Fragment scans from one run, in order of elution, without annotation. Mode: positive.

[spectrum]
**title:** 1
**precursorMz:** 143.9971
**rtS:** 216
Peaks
84.9590 100
99.0047 44
99.0422 88
102.0647 42
104.0111 97
116.9639 47
118.1538 4
121.9639 29
122.0188 45
125.9661 31
126.0911 29
127.0843 47
133.0565 12
143.9941 34

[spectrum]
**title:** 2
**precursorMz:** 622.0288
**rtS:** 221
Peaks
80.0547 23
133.0836 41
155.0659 22
166.1072 24
223.9336 22
226.9277 26
246.9189 25
262.8189 38
268.9883 21
288.9323 25
289.9504 30
324.1590 19
327.3131 19
347.8660 30
353.9403 22
437.0832 18
440.8613 34
455.9878 25
475.9907 25
498.9733 24
523.0024 36
535.0931 34
535.8292 26
565.5319 20
579.5320 26
613.3817 24
619.8095 25
622.0259 100

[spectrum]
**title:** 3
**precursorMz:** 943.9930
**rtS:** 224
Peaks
186.0765 41
250.8901 21
296.0969 25
375.1927 24
404.8394 17
413.9467 26
440.6905 29
442.0103 16
483.9532 21
521.2173 17
560.9978 20
574.8324 20
601.7775 21
621.7914 29
708.8687 18
709.1598 16
731.7592 24
765.3463 43
772.2867 32
788.3257 29
788.8784 16
789.5654 19
825.4044 32
825.9985 18
828.5375 27
853.7406 16
856.3821 22
943.9796 100

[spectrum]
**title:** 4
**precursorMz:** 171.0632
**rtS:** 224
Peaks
87.0446 47
87.9429 71
114.0915 55
124.0386 5
125.0970 60
125.9636 43
134.9781 32
143.9985 80
149.0596 38
150.0175 36
167.9857 11
171.0658 100

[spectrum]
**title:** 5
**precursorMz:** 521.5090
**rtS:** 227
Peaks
107.9729 48
109.0727 45
175.9957 50
248.9233 40
252.8945 58
282.9224 41
285.7822 39
302.9970 37
351.0152 46
351.9284 30
377.9950 41
383.4688 40
393.0272 40
402.9069 49
408.3405 36
428.9718 32
431.0910 37
441.9239 40
451.4877 30
453.4754 48
461.9889 31
466.8583 35
473.3286 61
480.9066 31
498.4958 100
503.5154 43
507.4882 36
508.0090 42

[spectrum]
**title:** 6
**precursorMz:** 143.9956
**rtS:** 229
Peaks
84.0234 33
84.9567 79
100.8706 35
101.9457 54
103.9530 28
104.0036 87
111.0558 38
122.0161 100
124.0449 62
125.9856 82

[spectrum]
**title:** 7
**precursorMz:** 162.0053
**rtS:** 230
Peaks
86.0032 46
97.9940 49
101.0984 47
118.9738 41
125.9856 99
134.1775 34
137.0507 40
138.0417 49
139.9795 84
140.0627 52
142.1646 23
142.9694 40
143.9936 55
147.0586 4
148.8846 15
151.0664 100
162.0035 38

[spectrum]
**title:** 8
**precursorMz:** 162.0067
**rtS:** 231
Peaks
101.9479 42
116.9678 27
125.9902 53
128.9374 34
131.0569 15
137.0579 59
137.9858 65
139.9818 100
139.9993 36
140.0322 36
140.0628 54
142.0653 45
145.1483 17
149.0611 60
149.8105 15
152.0773 56
152.9711 25
160.0704 93
162.0043 28

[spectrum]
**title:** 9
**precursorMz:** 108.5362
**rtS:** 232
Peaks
87.9484 40
88.0193 56
96.0077 81
97.0258 100
97.8701 27
98.8897 34
106.0351 54

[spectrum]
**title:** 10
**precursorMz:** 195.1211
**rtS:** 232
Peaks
83.0223 65
89.0599 64
98.9826 73
133.0882 39
135.1143 35
136.0699 59
138.8724 36
155.1327 70
159.0098 37
172.0895 5
174.0564 67
176.0899 43
178.0264 59
195.1184 100

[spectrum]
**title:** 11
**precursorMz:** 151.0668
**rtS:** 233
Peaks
89.0557 59
102.0362 7
109.0204 76
110.9784 56
115.9594 99
127.9887 99
131.0501 74
134.0142 63
139.9993 100
140.0605 38
144.1655 18
147.1480 7

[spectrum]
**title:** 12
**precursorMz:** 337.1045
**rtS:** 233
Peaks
124.0362 44
193.9525 38
212.9359 38
216.9174 67
221.0185 71
225.0298 62
237.1269 60
240.7502 5
241.0835 24
256.0397 44
259.0996 15
265.9221 58
273.0961 29
278.0699 5
278.1329 46
286.1172 57
292.0939 45
294.0817 39
295.1703 40
304.8362 8
313.0236 40
313.7592 5
321.0486 42
332.9156 31
335.0266 42
337.1047 100

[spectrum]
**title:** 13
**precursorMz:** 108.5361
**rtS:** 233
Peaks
89.0126 88
97.0282 66
97.8780 80
98.0155 91
102.1267 12
106.0331 100

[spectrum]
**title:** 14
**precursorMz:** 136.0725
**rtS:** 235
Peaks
115.0468 27
117.9611 42
136.0741 100

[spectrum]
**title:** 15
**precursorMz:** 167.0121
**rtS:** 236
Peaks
84.9591 75
87.0389 27
102.9681 22
107.0550 32
107.1002 10
109.0971 37
123.9254 3
124.0876 41
125.0834 35
125.9857 100
139.9756 24
143.9966 57
144.9627 46
145.0643 19
151.1028 43
154.0646 34
155.9856 30
162.0051 66

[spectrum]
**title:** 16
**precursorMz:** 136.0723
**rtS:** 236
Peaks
94.0662 11
97.9880 8
98.9884 16
113.9150 9
117.9567 10
123.9851 14
133.0605 16
134.0116 15
136.0736 100

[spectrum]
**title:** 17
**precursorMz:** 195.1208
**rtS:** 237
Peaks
84.9572 100
87.9576 5
89.0568 78
90.0660 49
117.9977 70
133.0851 34
136.0720 71
149.0083 30
149.9636 46
166.0530 56
170.9643 37
171.9797 76
172.9823 30
173.9879 48
174.0063 44
178.1270 36
185.9649 46
185.9974 41
191.9058 5
195.1201 45

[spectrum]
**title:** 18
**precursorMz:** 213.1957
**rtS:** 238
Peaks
84.9574 52
112.0870 5
120.9402 33
125.9857 100
130.0800 45
131.0933 53
133.0790 33
137.9087 21
155.0807 40
157.9910 47
158.0210 41
177.9521 18
193.0038 62
195.1194 64
202.9508 78

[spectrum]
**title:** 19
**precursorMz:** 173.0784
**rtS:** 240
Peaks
79.0475 20
107.0120 17
110.0067 12
114.0900 39
115.0556 14
116.9636 16
126.9675 21
131.0161 13
131.9280 12
132.0033 17
132.0262 21
149.9323 15
152.9884 29
154.9497 21
156.1349 2
173.0785 100

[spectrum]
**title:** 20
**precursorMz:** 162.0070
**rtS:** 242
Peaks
83.0840 72
121.9702 49
125.9881 51
129.0527 69
137.0566 92
138.9920 82
139.9809 65
142.9792 64
143.9890 41
145.1035 68
146.8974 100
149.0620 92
151.0694 84
160.0697 66
162.0083 95

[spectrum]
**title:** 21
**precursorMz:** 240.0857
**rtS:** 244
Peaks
89.0576 14
105.0670 35
109.0973 46
133.0814 100
142.0938 48
154.9867 45
159.9640 11
172.0948 35
172.1157 47
177.1601 36
179.9230 50
180.0643 45
181.9555 29
192.0440 32
194.0357 35
195.1200 54
196.9852 47
198.0362 39
207.0158 40
208.0669 39
218.9456 40
221.2285 40
230.0804 51

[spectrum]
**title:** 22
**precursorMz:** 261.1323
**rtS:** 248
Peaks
85.9632 16
98.0733 20
101.0570 16
123.1152 22
131.9765 14
140.9946 14
144.0016 25
144.9910 21
161.1337 19
162.0121 36
180.0225 18
187.8553 7
188.0652 10
188.1229 13
190.0526 18
199.0340 20
201.1263 15
203.0256 16
203.0624 20
204.9992 23
212.0010 15
217.0943 18
220.0188 19
222.0050 27
240.0147 20
251.9883 18
259.1106 15
261.1343 100

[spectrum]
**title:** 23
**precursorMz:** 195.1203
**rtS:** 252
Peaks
133.0903 21
134.0861 22
135.9689 18
136.0745 100
136.9677 22
137.0747 41
137.1050 13
140.9944 25
142.9797 21
171.9833 29
172.9807 23
173.0775 17
176.0273 26
178.1359 18
179.1298 16
188.9849 16
195.1207 37

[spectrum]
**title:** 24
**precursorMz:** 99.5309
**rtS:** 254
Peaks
77.9960 30
79.0142 44
87.0041 40
88.0207 58
89.0242 42
96.0109 38
97.0304 100

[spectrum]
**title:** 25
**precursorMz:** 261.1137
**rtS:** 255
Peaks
101.0709 55
139.0722 58
141.0558 45
147.0570 56
162.0054 44
169.1556 55
186.0257 67
190.1209 43
198.8852 45
199.0759 23
200.9542 59
202.9716 41
203.0357 100
205.9395 54
221.0490 37
221.9722 71
222.0167 70
229.0901 47
230.2079 12
231.9790 36
237.1156 38
238.0473 85
240.0053 40
244.8872 35
246.0366 60

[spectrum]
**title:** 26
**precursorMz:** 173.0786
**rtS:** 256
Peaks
113.9412 22
114.0912 79
115.0922 22
116.0669 17
127.1135 34
131.9307 25
133.0291 2
149.1038 29
150.0133 20
173.0795 100

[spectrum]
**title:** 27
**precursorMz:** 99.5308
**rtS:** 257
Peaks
81.0310 35
86.9948 40
88.0214 100
97.0263 72
97.9944 27

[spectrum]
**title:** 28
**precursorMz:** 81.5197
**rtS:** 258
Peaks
79.0175 100

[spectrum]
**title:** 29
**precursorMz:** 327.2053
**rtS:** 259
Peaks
113.0558 14
123.1195 14
136.0722 16
154.0802 10
155.9789 10
178.0749 9
207.0823 13
209.1157 11
212.0962 12
214.1206 100
214.2269 15
215.1257 17
215.1649 6
217.9884 8
232.1330 12
233.1311 11
244.1006 9
266.2508 14
268.2725 7
269.0774 7
271.9353 8
285.1708 8
285.2749 10
286.2832 9
286.9126 7
305.0214 10
309.1605 9
324.9375 10

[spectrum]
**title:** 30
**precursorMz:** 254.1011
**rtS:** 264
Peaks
87.0466 43
90.9764 42
91.0558 33
97.9923 43
157.0955 18
171.9803 10
172.0978 94
195.0092 36
197.0413 14
200.9115 38
212.0060 27
213.0031 24
213.1191 20
214.1212 100
215.0041 3
215.1120 6
219.1284 37
221.0840 49
230.0023 17
231.0407 33
239.1476 62
243.1536 27
252.1358 32
254.1015 58

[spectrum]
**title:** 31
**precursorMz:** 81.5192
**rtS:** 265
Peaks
79.0166 100
79.5150 61

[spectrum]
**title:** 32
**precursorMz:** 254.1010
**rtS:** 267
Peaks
87.0430 34
131.0893 31
156.0856 11
162.0053 45
172.0952 84
175.0499 45
176.0272 24
177.1051 30
188.0321 40
194.9734 37
194.9929 19
207.1651 31
207.9930 41
212.9627 40
213.1078 33
214.1268 100
222.9120 28
224.0563 4
228.1250 37
231.0289 38
232.2090 27
237.1399 12
249.0047 24
254.1015 70

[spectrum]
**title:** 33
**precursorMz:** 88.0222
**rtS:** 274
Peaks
79.0140 88
88.0232 100

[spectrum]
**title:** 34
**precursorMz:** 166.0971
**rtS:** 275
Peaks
84.9569 24
87.0433 29
108.0016 19
124.0861 39
125.0927 35
125.9815 23
134.9759 23
143.9605 15
143.9996 17
149.0574 19
152.1119 28
166.0955 100

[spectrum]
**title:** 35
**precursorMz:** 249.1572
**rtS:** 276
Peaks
107.1315 4
136.0747 100
136.9116 4
137.0838 53
143.9940 37
145.0145 41
157.1355 4
162.1013 43
189.1076 33
199.8786 37
203.0307 36
207.1220 35
208.9602 43
208.9832 39
209.0320 30
214.9255 51
232.1149 40
236.0754 30
242.2833 4
245.1730 31

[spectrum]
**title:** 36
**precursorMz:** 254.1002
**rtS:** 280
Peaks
89.0596 26
125.0216 36
133.0816 37
153.1238 46
161.0953 32
172.0956 100
172.1994 8
174.9576 54
183.9134 26
186.1077 54
193.0043 31
195.0814 35
197.1529 10
198.0892 47
213.0142 36
213.1162 32
214.1158 42
216.8387 27
219.2108 51
232.9819 48
233.0486 39
236.9284 34
239.1478 40
245.9767 42

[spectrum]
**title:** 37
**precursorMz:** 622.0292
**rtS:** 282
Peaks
124.0851 92
229.9871 51
239.9553 65
265.1126 53
269.9416 48
285.9529 58
289.9507 53
308.8242 49
309.8067 69
331.9591 100
333.9435 68
352.9427 77
369.1367 82
370.8845 75
394.0753 68
423.9781 72
465.8996 56
479.1760 96
493.4556 53
501.0233 84
521.3174 56
523.0666 61
533.9951 66
540.0039 70
565.0457 52
572.7515 52
594.0578 75
596.4783 66

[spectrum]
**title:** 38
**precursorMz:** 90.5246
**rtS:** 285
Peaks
78.9643 8
79.0158 27
81.0163 8
88.0212 100

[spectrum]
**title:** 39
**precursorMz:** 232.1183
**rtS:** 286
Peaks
109.0286 32
112.0680 19
130.0913 26
143.0051 47
162.0029 41
162.9600 33
166.8714 34
172.0968 100
173.0975 29
176.9747 22
190.1144 11
193.0645 5
194.8560 23
208.9796 41
219.0482 27
230.0921 36

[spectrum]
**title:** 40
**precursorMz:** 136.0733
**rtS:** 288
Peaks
126.0398 13
127.0485 11
133.0589 4
136.0724 100

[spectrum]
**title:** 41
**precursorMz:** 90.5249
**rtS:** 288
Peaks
79.0159 46
79.1591 40
80.4344 31
81.4719 4
88.0223 100
90.5236 33

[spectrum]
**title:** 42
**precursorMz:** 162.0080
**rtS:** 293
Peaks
99.0349 52
119.9637 60
129.0424 68
133.9761 21
139.9822 100
143.9948 30
145.9554 32
152.0761 46
162.0086 24

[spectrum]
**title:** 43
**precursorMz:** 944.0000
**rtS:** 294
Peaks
129.0515 35
172.0936 50
242.1394 50
281.0442 32
308.0618 40
346.2467 59
404.9586 36
406.3121 44
418.9486 41
510.3353 68
540.7926 41
596.8859 55
604.9323 30
647.6410 34
690.8968 31
707.2766 42
744.9196 45
765.0884 48
798.8558 47
799.4516 36
817.4050 58
854.4911 45
856.0087 36
857.3646 59
871.0058 35
876.4006 34
924.0046 46
943.9993 100

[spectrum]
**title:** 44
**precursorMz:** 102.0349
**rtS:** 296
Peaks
79.0156 38
80.0127 6
82.0188 9
84.9569 16
88.0238 100
91.0223 12
91.8740 8
97.0287 51
98.0323 15
100.0297 16

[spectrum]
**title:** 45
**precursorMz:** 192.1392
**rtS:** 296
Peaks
98.9873 17
100.0742 18
105.9643 18
107.9712 12
109.0648 15
111.0442 14
115.0713 14
119.0481 55
120.0518 19
126.9840 19
127.9852 16
133.9277 19
135.0136 22
149.1140 22
151.9460 17
154.9704 16
155.8975 19
163.1136 15
167.9558 15
167.9773 18
168.9752 15
169.0630 16
170.9476 14
170.9892 13
175.0927 15
175.1111 15
178.0834 19
192.1411 100

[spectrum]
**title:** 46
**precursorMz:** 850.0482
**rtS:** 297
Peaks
125.0356 27
173.0859 26
226.9532 23
299.9429 21
345.9798 21
450.1130 29
452.9340 21
496.8119 32
576.0236 20
579.2107 30
579.9334 21
598.0872 24
601.7813 33
627.9431 19
628.9997 20
670.2068 23
675.9818 22
683.6404 20
683.9835 35
697.7637 20
703.5843 28
730.2694 18
742.8903 33
745.0052 28
745.7543 28
759.1868 23
808.0027 100
850.0579 71

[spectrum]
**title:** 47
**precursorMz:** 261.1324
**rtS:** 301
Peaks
87.0485 23
100.0718 6
125.0239 13
126.9811 20
156.0184 33
159.1180 19
163.0012 22
190.9988 11
193.1398 17
203.0364 26
203.1157 19
204.0291 37
207.0448 40
209.0320 14
217.0732 26
221.0220 24
224.9319 7
227.1319 18
240.0110 20
246.9976 13
248.0705 3
256.0626 24
261.1328 100

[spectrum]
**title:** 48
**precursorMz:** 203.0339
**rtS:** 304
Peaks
90.9764 37
97.9669 47
116.9726 37
116.9941 23
121.0895 41
138.9667 55
143.9985 100
149.8817 5
160.9594 53
162.0105 60
163.0014 41
172.1006 58
176.9808 51
180.0136 48
184.1295 5
185.0236 38
200.9147 30

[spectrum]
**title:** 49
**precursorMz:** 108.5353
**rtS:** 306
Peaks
87.0022 100
96.0185 89
97.0265 97

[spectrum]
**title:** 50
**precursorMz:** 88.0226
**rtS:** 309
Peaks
86.0074 100

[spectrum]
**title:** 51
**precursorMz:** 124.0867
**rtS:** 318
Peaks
91.0254 9
113.0343 13
118.0325 16
124.0858 100

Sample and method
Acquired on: maXis
Run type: blank
Method: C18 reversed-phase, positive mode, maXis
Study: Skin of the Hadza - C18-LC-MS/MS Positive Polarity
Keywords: food, honey, plants, environment
